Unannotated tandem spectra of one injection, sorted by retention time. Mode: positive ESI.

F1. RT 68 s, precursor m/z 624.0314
289.942 [1]
331.953 [1]
351.957 [1]
393.967 [3]
413.976 [1]
415.972 [2]
455.987 [2]
475.994 [2]
477.987 [4]
540.005 [13]
541.007 [1]
558.016 [3]
622.028 [100]
624.032 [2]

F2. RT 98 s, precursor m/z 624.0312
331.954 [1]
393.969 [2]
413.977 [1]
415.973 [1]
455.985 [2]
475.991 [2]
477.989 [4]
540.004 [11]
541.007 [2]
558.014 [3]
622.029 [100]
624.030 [2]

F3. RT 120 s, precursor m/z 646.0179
96.114 [8]
101.074 [8]
136.065 [28]
158.069 [11]
158.111 [8]
166.090 [8]
169.099 [7]
179.077 [7]
217.087 [13]
229.111 [7]
230.061 [7]
254.117 [9]
255.111 [7]
266.056 [8]
295.998 [9]
327.152 [11]
329.012 [8]
344.183 [7]
363.157 [9]
415.995 [8]
429.977 [9]
446.857 [8]
448.512 [7]
454.933 [7]
458.361 [7]
460.097 [9]
470.490 [7]
492.945 [8]
503.048 [8]
516.900 [9]
524.625 [9]
533.506 [8]
595.914 [7]
623.034 [15]
644.005 [100]
644.270 [9]

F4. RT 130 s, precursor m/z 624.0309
331.955 [1]
393.969 [2]
413.976 [1]
415.971 [2]
455.985 [2]
475.992 [2]
477.989 [4]
540.004 [10]
541.007 [1]
558.016 [4]
622.028 [100]
624.032 [2]

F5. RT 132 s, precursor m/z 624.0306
289.942 [1]
331.952 [1]
351.959 [1]
393.970 [3]
413.974 [2]
415.970 [2]
455.986 [2]
475.990 [3]
477.988 [5]
540.006 [11]
541.006 [1]
558.015 [4]
622.028 [100]
624.032 [3]

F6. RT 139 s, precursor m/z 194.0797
84.920 [7]
91.053 [100]
92.059 [8]
98.976 [11]
107.958 [10]
109.938 [10]
114.043 [9]
114.990 [10]
117.035 [8]
118.914 [12]
121.028 [8]
128.053 [8]
136.028 [8]
136.056 [11]
139.006 [8]
139.086 [10]
148.122 [10]
150.957 [10]
153.023 [8]
154.942 [6]
162.950 [5]
163.087 [7]
166.994 [7]
167.035 [7]
170.066 [10]
176.016 [9]

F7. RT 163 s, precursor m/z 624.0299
331.953 [2]
393.968 [3]
413.975 [2]
415.970 [1]
455.985 [2]
475.991 [3]
477.990 [4]
540.005 [11]
541.007 [2]
558.016 [4]
622.028 [100]
624.032 [2]

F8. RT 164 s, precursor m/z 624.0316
289.943 [1]
331.953 [1]
393.969 [3]
413.975 [1]
415.971 [2]
455.986 [2]
475.993 [3]
477.988 [4]
540.005 [12]
541.009 [2]
558.015 [4]
622.028 [100]
624.034 [2]

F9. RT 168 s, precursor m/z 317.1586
104.054 [19]
112.089 [22]
115.086 [36]
120.082 [45]
129.100 [24]
136.036 [25]
138.062 [20]
139.050 [34]
140.081 [24]
157.104 [19]
158.114 [19]
166.089 [18]
167.081 [100]
168.089 [19]
168.128 [18]
175.116 [33]
176.078 [25]
176.121 [18]
177.102 [27]
181.096 [20]
184.105 [20]
185.105 [30]
195.110 [20]
206.128 [29]
210.119 [19]
212.137 [19]
237.141 [20]
254.158 [23]
262.159 [22]
271.189 [28]
272.174 [21]
273.081 [23]
288.171 [63]
305.165 [33]
314.192 [21]
315.181 [20]

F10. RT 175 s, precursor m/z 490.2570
110.072 [88]
123.056 [29]
129.102 [100]
136.075 [90]
155.082 [72]
157.099 [47]
167.083 [31]
173.128 [43]
175.116 [60]
181.059 [24]
183.071 [40]
185.092 [30]
200.109 [24]
212.103 [23]
213.084 [27]
214.116 [30]
216.132 [69]
217.080 [30]
224.101 [25]
225.124 [24]
237.135 [35]
240.093 [24]
240.128 [26]
242.113 [40]
258.104 [34]
277.138 [72]
295.149 [32]
303.212 [47]
312.175 [54]
326.180 [28]
405.224 [25]
411.240 [30]
423.245 [35]
440.271 [47]
441.277 [25]
459.244 [31]

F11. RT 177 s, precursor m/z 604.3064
101.074 [18]
110.072 [14]
115.088 [15]
120.079 [13]
129.064 [16]
166.086 [13]
169.131 [21]
197.128 [38]
198.085 [13]
198.124 [26]
221.090 [12]
225.094 [16]
226.079 [17]
226.117 [100]
227.120 [18]
243.104 [17]
246.072 [11]
280.128 [18]
297.194 [16]
307.172 [15]
323.128 [12]
325.184 [40]
328.128 [22]
340.157 [31]
341.143 [39]
374.132 [13]
390.176 [18]
408.187 [27]
439.232 [15]
440.212 [14]
460.217 [29]
488.216 [30]
489.211 [13]
505.234 [84]
506.242 [21]
604.307 [86]

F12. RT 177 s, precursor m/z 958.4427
169.130 [17]
189.123 [15]
197.128 [25]
229.091 [32]
296.198 [10]
358.141 [14]
359.126 [14]
385.242 [100]
386.248 [35]
426.222 [9]
440.098 [12]
473.157 [24]
474.169 [10]
486.306 [12]
487.299 [11]
488.167 [9]
529.179 [11]
541.169 [10]
542.250 [12]
546.222 [10]
547.222 [10]
557.184 [18]
574.208 [41]
575.209 [13]
628.249 [8]
653.282 [9]
671.337 [9]
672.264 [12]
682.272 [9]
730.367 [12]
753.300 [18]
770.325 [17]
852.365 [11]
869.391 [22]
870.396 [14]
958.443 [57]

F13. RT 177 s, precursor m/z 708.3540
102.054 [29]
129.101 [100]
175.116 [28]
187.138 [23]
196.065 [21]
200.106 [28]
211.143 [27]
226.113 [24]
231.093 [28]
240.104 [21]
241.076 [19]
259.103 [20]
313.185 [42]
325.198 [24]
343.154 [18]
359.061 [18]
369.144 [20]
369.178 [21]
402.165 [20]
452.198 [18]
462.243 [19]
462.735 [18]
463.719 [20]
508.233 [26]
515.254 [23]
519.809 [20]
529.757 [18]
569.297 [21]
571.817 [24]
572.318 [25]
585.811 [32]
631.338 [24]
696.663 [19]
705.356 [18]
705.992 [21]
708.356 [24]

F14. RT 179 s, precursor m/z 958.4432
197.126 [52]
198.126 [22]
217.082 [26]
229.090 [26]
298.181 [20]
299.130 [17]
358.128 [27]
385.241 [100]
385.286 [17]
386.249 [22]
387.246 [18]
442.161 [22]
486.287 [28]
515.891 [18]
546.211 [22]
556.186 [20]
574.213 [75]
576.202 [17]
622.029 [17]
628.264 [22]
632.774 [17]
723.759 [19]
735.494 [19]
753.313 [25]
755.310 [22]
770.321 [22]
771.331 [20]
777.247 [18]
842.448 [21]
852.351 [28]
853.371 [24]
869.384 [43]
870.403 [31]
955.280 [18]
956.818 [20]
958.437 [87]

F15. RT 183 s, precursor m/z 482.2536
110.071 [60]
127.084 [32]
129.102 [100]
136.075 [75]
137.078 [15]
147.115 [15]
155.083 [53]
157.098 [27]
166.064 [30]
173.129 [47]
174.128 [16]
185.093 [18]
198.122 [23]
199.107 [86]
216.133 [22]
227.064 [14]
227.102 [90]
237.134 [22]
242.108 [19]
245.073 [16]
270.179 [14]
275.106 [15]
277.138 [24]
279.099 [16]
280.101 [14]
286.185 [34]
303.213 [16]
312.175 [21]
341.182 [15]
408.137 [22]
411.245 [28]
418.758 [29]
423.241 [20]
440.270 [39]
441.273 [17]
447.263 [14]

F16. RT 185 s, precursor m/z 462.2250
102.056 [22]
110.073 [11]
120.080 [13]
129.102 [65]
132.100 [38]
136.075 [100]
138.067 [13]
141.101 [14]
168.110 [14]
169.096 [25]
173.092 [18]
182.128 [12]
186.123 [31]
195.113 [17]
197.128 [27]
199.107 [14]
201.086 [30]
212.137 [11]
226.082 [10]
238.118 [28]
239.148 [22]
240.135 [12]
243.133 [32]
247.142 [14]
250.117 [22]
257.160 [16]
261.090 [13]
287.134 [14]
301.143 [12]
309.160 [15]
318.663 [11]
329.184 [12]
357.179 [12]
368.197 [14]
386.202 [14]
455.212 [13]

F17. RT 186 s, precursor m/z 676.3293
106.050 [38]
129.068 [55]
129.101 [100]
130.061 [37]
175.091 [45]
183.072 [35]
185.088 [72]
186.068 [47]
187.145 [36]
203.101 [65]
204.090 [38]
208.106 [50]
211.145 [41]
212.102 [36]
216.132 [47]
230.110 [65]
231.093 [59]
242.149 [38]
244.090 [35]
313.178 [35]
345.176 [37]
356.190 [36]
369.151 [56]
399.229 [42]
403.200 [36]
407.194 [38]
425.203 [45]
440.281 [39]
444.204 [38]
464.732 [49]
498.242 [36]
500.260 [37]
507.268 [64]
507.762 [55]
656.363 [64]
673.862 [51]

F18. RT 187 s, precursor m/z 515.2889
110.071 [70]
120.081 [20]
129.100 [28]
136.078 [23]
138.064 [20]
147.076 [25]
148.060 [45]
169.098 [18]
169.131 [41]
171.149 [82]
187.104 [18]
190.099 [19]
195.086 [23]
197.126 [32]
199.145 [31]
200.146 [18]
209.095 [18]
233.089 [24]
235.119 [22]
237.136 [20]
264.148 [20]
267.116 [20]
279.162 [54]
280.162 [20]
292.139 [50]
293.162 [51]
320.162 [18]
342.701 [42]
361.201 [28]
367.116 [18]
389.191 [100]
390.196 [35]
416.216 [34]
417.214 [20]
444.258 [21]
460.254 [43]

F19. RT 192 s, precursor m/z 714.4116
101.066 [26]
110.069 [20]
129.057 [19]
129.101 [36]
136.075 [36]
137.075 [19]
147.077 [34]
159.099 [20]
185.164 [35]
204.097 [33]
212.105 [19]
213.125 [18]
213.159 [35]
214.164 [34]
216.103 [30]
228.132 [39]
242.149 [41]
260.193 [20]
261.122 [56]
281.225 [22]
340.163 [19]
341.217 [100]
352.259 [21]
374.204 [22]
401.125 [19]
409.283 [22]
412.249 [19]
426.304 [21]
431.222 [53]
454.297 [36]
460.227 [21]
481.174 [18]
502.257 [58]
503.271 [22]
629.309 [20]
714.412 [42]

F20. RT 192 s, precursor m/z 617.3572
104.057 [13]
111.071 [11]
112.085 [10]
115.087 [11]
129.100 [18]
168.060 [11]
169.131 [12]
173.088 [14]
186.084 [11]
198.127 [10]
211.157 [11]
215.140 [19]
217.082 [11]
228.167 [10]
235.126 [12]
242.188 [11]
247.927 [11]
253.164 [33]
258.144 [13]
278.106 [10]
289.938 [11]
311.000 [11]
351.965 [10]
374.172 [10]
399.229 [11]
413.971 [12]
415.973 [17]
455.989 [17]
457.981 [10]
477.994 [38]
496.005 [11]
517.235 [11]
540.003 [61]
558.015 [37]
599.342 [11]
617.356 [100]

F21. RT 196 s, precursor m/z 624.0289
331.953 [2]
351.959 [1]
393.970 [2]
413.978 [2]
415.972 [2]
455.986 [2]
475.992 [3]
477.988 [4]
540.005 [11]
541.008 [1]
558.014 [4]
622.029 [100]
624.029 [3]

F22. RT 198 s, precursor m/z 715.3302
102.056 [16]
120.081 [58]
121.085 [23]
129.101 [59]
136.073 [31]
143.117 [100]
153.102 [13]
165.052 [21]
171.114 [50]
172.114 [16]
180.109 [14]
182.081 [49]
183.083 [13]
199.072 [13]
199.102 [16]
200.140 [17]
209.054 [15]
242.148 [47]
244.089 [15]
247.112 [29]
249.118 [16]
258.108 [13]
277.119 [24]
293.108 [33]
313.190 [18]
317.121 [14]
355.176 [13]
399.186 [14]
401.137 [13]
414.197 [13]
512.277 [14]
525.747 [14]
546.274 [16]
560.269 [14]
666.293 [15]
688.315 [13]

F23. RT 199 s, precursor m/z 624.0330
269.938 [1]
289.941 [1]
331.954 [2]
393.971 [3]
413.978 [2]
415.969 [2]
455.985 [2]
457.981 [1]
475.993 [3]
477.987 [5]
540.005 [12]
541.007 [2]
558.016 [3]
622.029 [100]
624.034 [3]

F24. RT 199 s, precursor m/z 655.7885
110.071 [45]
120.081 [25]
129.103 [100]
130.085 [23]
136.070 [31]
139.092 [24]
166.063 [27]
172.067 [28]
183.146 [27]
195.083 [22]
213.085 [26]
221.098 [23]
226.113 [35]
227.113 [33]
235.118 [25]
253.124 [22]
268.132 [24]
318.121 [26]
341.151 [25]
345.130 [25]
380.204 [21]
433.178 [22]
459.185 [27]
470.256 [23]
477.202 [25]
525.726 [34]
527.202 [22]
534.741 [47]
535.243 [27]
544.213 [29]
564.277 [32]
590.344 [22]
593.292 [22]
615.275 [21]
652.785 [27]
653.347 [23]

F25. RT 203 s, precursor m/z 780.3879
110.072 [16]
115.093 [22]
186.087 [54]
202.079 [19]
203.083 [18]
204.097 [16]
208.124 [18]
226.155 [22]
227.100 [16]
240.134 [17]
255.110 [16]
266.122 [16]
273.119 [18]
283.140 [17]
299.167 [24]
300.123 [28]
353.133 [21]
354.182 [20]
369.156 [33]
370.147 [28]
387.161 [100]
388.171 [18]
440.227 [27]
441.211 [40]
451.189 [28]
458.236 [33]
468.220 [62]
469.215 [22]
472.195 [16]
486.223 [54]
565.252 [17]
581.292 [22]
599.314 [45]
671.379 [16]
778.363 [17]
780.383 [25]

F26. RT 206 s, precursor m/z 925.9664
200.101 [4]
216.102 [8]
233.127 [5]
283.142 [4]
287.136 [4]
301.138 [8]
344.152 [5]
368.184 [3]
454.210 [3]
473.209 [3]
592.267 [4]
594.211 [3]
622.035 [4]
642.095 [3]
644.012 [3]
696.415 [5]
713.416 [6]
715.042 [3]
718.383 [4]
730.677 [3]
754.390 [4]
782.433 [4]
792.188 [3]
820.375 [4]
861.432 [4]
872.962 [6]
878.439 [5]
881.950 [4]
894.437 [3]
898.919 [4]
903.986 [4]
908.456 [4]
916.464 [4]
917.469 [4]
924.457 [5]
925.967 [100]

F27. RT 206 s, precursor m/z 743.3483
120.081 [100]
129.103 [40]
136.077 [23]
165.052 [22]
171.146 [63]
172.148 [24]
182.083 [39]
199.140 [34]
213.091 [28]
235.119 [79]
243.108 [27]
247.108 [40]
270.176 [24]
273.125 [27]
277.117 [31]
292.125 [22]
293.113 [63]
294.122 [25]
301.131 [52]
302.129 [23]
334.188 [30]
374.129 [21]
412.209 [23]
416.162 [24]
497.317 [23]
546.260 [58]
547.266 [34]
580.278 [37]
589.795 [29]
626.325 [25]
627.277 [22]
645.306 [24]
690.332 [31]
722.293 [22]
735.343 [27]
741.304 [22]

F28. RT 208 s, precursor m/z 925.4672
129.061 [5]
129.104 [6]
187.082 [6]
213.109 [7]
216.098 [13]
257.126 [9]
301.139 [8]
302.151 [6]
304.155 [6]
326.133 [7]
371.177 [7]
428.468 [5]
568.314 [8]
621.396 [6]
641.570 [5]
700.751 [5]
713.417 [6]
713.465 [6]
754.397 [6]
799.380 [6]
825.353 [6]
825.651 [6]
837.767 [6]
845.399 [9]
859.432 [6]
881.928 [6]
891.642 [5]
902.383 [5]
909.540 [7]
916.464 [6]
917.970 [6]
921.977 [9]
922.029 [14]
923.438 [6]
923.628 [7]
925.465 [100]

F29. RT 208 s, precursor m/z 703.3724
104.052 [8]
110.073 [19]
115.087 [9]
120.079 [12]
129.105 [13]
155.082 [9]
159.090 [9]
166.086 [9]
171.148 [10]
183.152 [9]
186.122 [10]
209.087 [8]
226.117 [93]
227.117 [13]
243.107 [9]
255.066 [10]
259.093 [22]
261.103 [10]
263.096 [10]
277.096 [9]
280.128 [11]
328.131 [8]
340.164 [16]
341.156 [15]
342.154 [8]
390.182 [11]
391.172 [12]
408.194 [12]
450.214 [10]
488.218 [16]
489.217 [10]
505.237 [100]
506.237 [23]
539.346 [10]
639.297 [8]
703.367 [10]

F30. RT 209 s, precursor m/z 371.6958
110.072 [100]
120.081 [35]
125.088 [13]
129.100 [23]
136.074 [72]
140.140 [13]
146.058 [24]
162.102 [46]
166.061 [63]
167.063 [18]
169.132 [15]
173.092 [39]
179.126 [13]
196.142 [28]
197.133 [21]
201.089 [15]
207.121 [34]
235.118 [80]
236.122 [29]
273.135 [40]
278.116 [17]
283.125 [21]
288.988 [13]
297.997 [13]
301.125 [26]
316.172 [18]
329.120 [20]
331.956 [19]
334.185 [16]
355.236 [17]

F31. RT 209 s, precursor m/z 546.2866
110.072 [28]
127.085 [36]
129.101 [83]
133.062 [21]
136.076 [61]
141.103 [32]
143.083 [28]
143.116 [19]
147.110 [20]
155.080 [100]
169.095 [21]
171.110 [21]
175.121 [19]
182.081 [26]
183.119 [22]
185.057 [25]
198.122 [21]
201.123 [23]
208.108 [27]
213.084 [25]
213.120 [27]
217.085 [48]
226.111 [32]
226.156 [25]
235.113 [19]
242.154 [21]
244.092 [21]
246.174 [26]
258.141 [27]
268.139 [20]
272.157 [20]
285.111 [19]
286.129 [27]
311.165 [28]
312.163 [24]
377.171 [20]

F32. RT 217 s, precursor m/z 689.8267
102.056 [35]
120.081 [30]
129.101 [88]
136.074 [100]
137.080 [23]
143.117 [30]
147.081 [25]
165.053 [25]
171.115 [30]
171.148 [64]
182.083 [39]
182.127 [24]
189.085 [33]
199.141 [48]
200.141 [27]
205.100 [23]
212.155 [24]
213.086 [23]
215.141 [31]
240.093 [31]
240.137 [22]
242.156 [23]
247.108 [29]
258.108 [26]
270.182 [30]
293.113 [40]
311.122 [40]
323.721 [24]
329.142 [29]
372.158 [60]
438.225 [24]
449.723 [25]
536.259 [23]
572.650 [23]
622.019 [23]
658.833 [24]

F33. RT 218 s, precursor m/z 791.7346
129.102 [100]
130.104 [13]
155.079 [12]
183.149 [15]
185.089 [18]
209.090 [10]
211.145 [11]
212.101 [14]
213.087 [22]
226.119 [44]
240.133 [22]
244.127 [29]
258.109 [18]
258.144 [9]
313.183 [17]
325.189 [12]
326.176 [9]
337.149 [11]
344.125 [12]
355.162 [13]
373.171 [10]
386.201 [10]
403.225 [10]
442.230 [10]
443.221 [11]
444.287 [10]
544.207 [16]
585.242 [14]
631.314 [9]
716.285 [11]
722.868 [18]
723.366 [11]
774.654 [9]
785.403 [10]
789.377 [11]
791.727 [11]

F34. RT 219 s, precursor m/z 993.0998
129.102 [100]
130.104 [8]
159.079 [7]
187.072 [7]
209.092 [8]
213.085 [17]
217.081 [7]
226.117 [30]
227.068 [6]
227.118 [11]
240.132 [17]
244.128 [37]
258.107 [8]
274.103 [6]
313.155 [6]
313.185 [13]
323.172 [7]
337.147 [9]
344.128 [8]
355.159 [15]
373.174 [6]
415.164 [8]
544.215 [9]
585.250 [6]
619.300 [8]
656.357 [7]
748.348 [9]
774.861 [6]
830.896 [6]
831.402 [8]
876.396 [6]
972.283 [6]
990.112 [9]
990.315 [9]
990.485 [8]
993.106 [9]

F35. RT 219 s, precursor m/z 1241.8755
129.102 [56]
226.114 [36]
240.136 [12]
244.128 [20]
337.151 [11]
344.129 [15]
354.194 [12]
355.165 [12]
373.170 [15]
442.239 [15]
470.219 [11]
491.209 [11]
510.230 [14]
585.242 [15]
640.301 [12]
701.324 [11]
738.875 [13]
909.668 [12]
932.517 [11]
987.966 [11]
993.523 [14]
1031.547 [16]
1039.465 [11]
1100.998 [12]
1114.258 [11]
1121.851 [11]
1135.088 [10]
1151.582 [13]
1175.942 [11]
1183.077 [12]
1228.122 [11]
1233.290 [11]
1237.546 [13]
1237.596 [11]
1238.541 [14]
1241.883 [100]

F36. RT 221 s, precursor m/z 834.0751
102.055 [8]
104.053 [7]
129.101 [100]
130.103 [7]
183.148 [13]
185.093 [15]
195.110 [8]
197.132 [7]
198.124 [8]
208.107 [8]
209.089 [11]
212.102 [9]
213.085 [17]
226.118 [35]
227.068 [8]
227.118 [9]
231.096 [8]
240.132 [27]
244.129 [21]
258.149 [14]
292.106 [7]
318.110 [10]
344.124 [8]
344.191 [9]
355.161 [9]
356.167 [7]
391.193 [8]
415.169 [9]
526.202 [8]
544.198 [10]
585.257 [8]
716.289 [9]
774.134 [11]
775.353 [9]
831.908 [9]
832.432 [7]

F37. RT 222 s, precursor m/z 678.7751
102.055 [10]
129.102 [100]
130.104 [8]
167.079 [10]
183.151 [17]
185.092 [10]
186.084 [13]
187.142 [10]
195.113 [9]
198.125 [9]
199.107 [9]
201.089 [10]
203.101 [9]
209.091 [12]
213.087 [8]
215.138 [15]
226.119 [27]
230.114 [11]
240.133 [23]
241.135 [9]
244.128 [9]
255.107 [11]
257.122 [10]
258.105 [11]
258.143 [11]
273.116 [18]
275.138 [9]
313.188 [11]
332.143 [8]
341.179 [8]
344.127 [8]
368.196 [8]
386.202 [11]
442.227 [11]
585.255 [14]
650.345 [10]

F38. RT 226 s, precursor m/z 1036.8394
129.102 [23]
146.062 [14]
187.075 [20]
217.077 [25]
226.119 [28]
227.065 [34]
244.089 [37]
244.125 [13]
245.077 [30]
258.107 [13]
262.105 [14]
271.059 [12]
288.115 [26]
316.112 [100]
366.150 [16]
369.137 [14]
387.149 [59]
388.151 [14]
413.263 [17]
486.226 [18]
556.292 [13]
558.334 [12]
591.214 [21]
601.235 [11]
706.712 [11]
745.383 [11]
760.625 [12]
773.396 [16]
782.650 [11]
796.384 [11]
864.404 [12]
994.084 [11]
1014.521 [12]
1031.865 [19]
1034.545 [11]
1036.830 [41]

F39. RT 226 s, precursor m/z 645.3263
104.052 [28]
110.072 [62]
120.082 [29]
129.101 [100]
136.075 [38]
137.077 [22]
143.122 [21]
147.113 [34]
159.076 [32]
159.109 [27]
187.105 [23]
199.068 [25]
201.125 [22]
208.103 [20]
211.138 [20]
213.085 [27]
216.097 [21]
217.108 [19]
226.120 [33]
226.149 [21]
240.102 [35]
240.133 [24]
260.139 [23]
270.107 [21]
274.095 [20]
286.141 [28]
307.151 [31]
323.179 [23]
327.127 [22]
354.688 [20]
450.198 [20]
500.258 [45]
520.247 [20]
534.263 [22]
549.255 [21]
593.309 [23]

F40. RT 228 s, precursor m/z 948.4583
129.102 [21]
133.061 [6]
143.117 [7]
169.097 [12]
187.073 [9]
213.087 [14]
226.121 [12]
227.067 [33]
228.071 [8]
240.138 [7]
244.131 [10]
245.074 [25]
245.122 [9]
258.104 [10]
274.098 [6]
286.106 [7]
288.117 [29]
298.103 [8]
301.147 [22]
302.148 [8]
304.121 [7]
316.112 [100]
317.119 [17]
355.125 [7]
368.187 [6]
387.149 [75]
388.153 [23]
486.216 [12]
502.182 [8]
544.201 [7]
700.335 [9]
818.380 [7]
944.424 [10]
946.470 [8]

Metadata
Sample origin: Mus musculus
Instrument: maXis
Preparation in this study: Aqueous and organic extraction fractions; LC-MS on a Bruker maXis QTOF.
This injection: extract: aqueous
Project: Mouse dataset
